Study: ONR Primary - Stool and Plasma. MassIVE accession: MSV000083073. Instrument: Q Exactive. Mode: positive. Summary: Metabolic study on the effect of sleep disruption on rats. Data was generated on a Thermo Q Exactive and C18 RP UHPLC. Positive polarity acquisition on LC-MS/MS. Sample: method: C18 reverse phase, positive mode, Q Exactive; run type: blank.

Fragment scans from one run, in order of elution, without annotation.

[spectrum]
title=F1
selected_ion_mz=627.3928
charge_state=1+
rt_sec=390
peak_mz	intensity
206.984	23
271.824	26
312.163	25
333.173	322
351.184	999
352.187	68
369.195	280
374.205	31
627.395	96

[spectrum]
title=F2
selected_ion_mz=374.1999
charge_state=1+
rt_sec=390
peak_mz	intensity
56.966	22
185.809	21
250.851	21
333.173	313
333.210	28
334.178	24
351.184	999
352.187	86
369.194	285
370.197	26
374.199	59

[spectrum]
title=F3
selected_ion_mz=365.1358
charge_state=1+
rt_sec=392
peak_mz	intensity
75.996	32
81.070	40
109.101	43
159.116	36
195.138	35
243.099	37
310.899	38
365.136	999

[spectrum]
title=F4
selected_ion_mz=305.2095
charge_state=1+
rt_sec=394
peak_mz	intensity
67.055	126
71.995	88
81.070	118
91.055	89
93.070	135
95.086	126
107.086	112
121.101	133
123.117	89
133.101	118
149.096	84
241.110	130
259.121	175
305.209	999

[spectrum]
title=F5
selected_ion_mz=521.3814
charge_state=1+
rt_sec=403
peak_mz	intensity
59.050	75
81.070	110
95.086	60
109.101	47
135.079	57
352.111	60
369.925	53
415.196	59
521.382	999

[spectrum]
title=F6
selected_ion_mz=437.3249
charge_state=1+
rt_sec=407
peak_mz	intensity
67.055	57
81.070	85
95.086	120
99.081	60
107.086	70
109.101	77
181.089	57
224.140	67
377.442	58
417.268	64
437.326	999

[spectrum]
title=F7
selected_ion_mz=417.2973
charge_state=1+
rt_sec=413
peak_mz	intensity
335.191	145
353.200	511
358.830	61
371.210	178
371.312	63
417.298	999

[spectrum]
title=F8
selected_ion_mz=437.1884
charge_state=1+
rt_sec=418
peak_mz	intensity
147.116	29
187.110	30
266.075	65
305.099	118
307.113	277
308.119	38
309.128	34
325.125	68
391.156	51
396.164	82
414.172	999
415.175	124
432.180	37
437.189	96

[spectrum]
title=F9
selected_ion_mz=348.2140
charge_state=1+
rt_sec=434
peak_mz	intensity
71.086	43
95.086	34
99.081	31
105.032	41
144.172	33
176.068	128
179.068	56
218.079	214
232.096	57
251.201	59
290.822	30
317.210	80
318.213	35
348.216	999

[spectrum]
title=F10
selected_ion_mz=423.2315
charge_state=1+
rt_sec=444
peak_mz	intensity
93.988	25
95.086	44
377.199	97
378.201	36
395.210	999
396.215	105
400.215	55
418.228	102

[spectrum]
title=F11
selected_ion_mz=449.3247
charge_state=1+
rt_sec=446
peak_mz	intensity
67.055	103
71.086	69
81.070	120
99.081	64
105.070	76
107.086	59
109.101	68
293.798	72
426.455	68
449.326	999

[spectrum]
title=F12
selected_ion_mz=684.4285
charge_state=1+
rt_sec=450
peak_mz	intensity
60.954	32
73.910	36
89.877	34
140.923	40
145.830	33
147.173	33
154.939	36
160.176	34
359.188	393
377.200	367
395.211	999
396.213	86
413.221	46
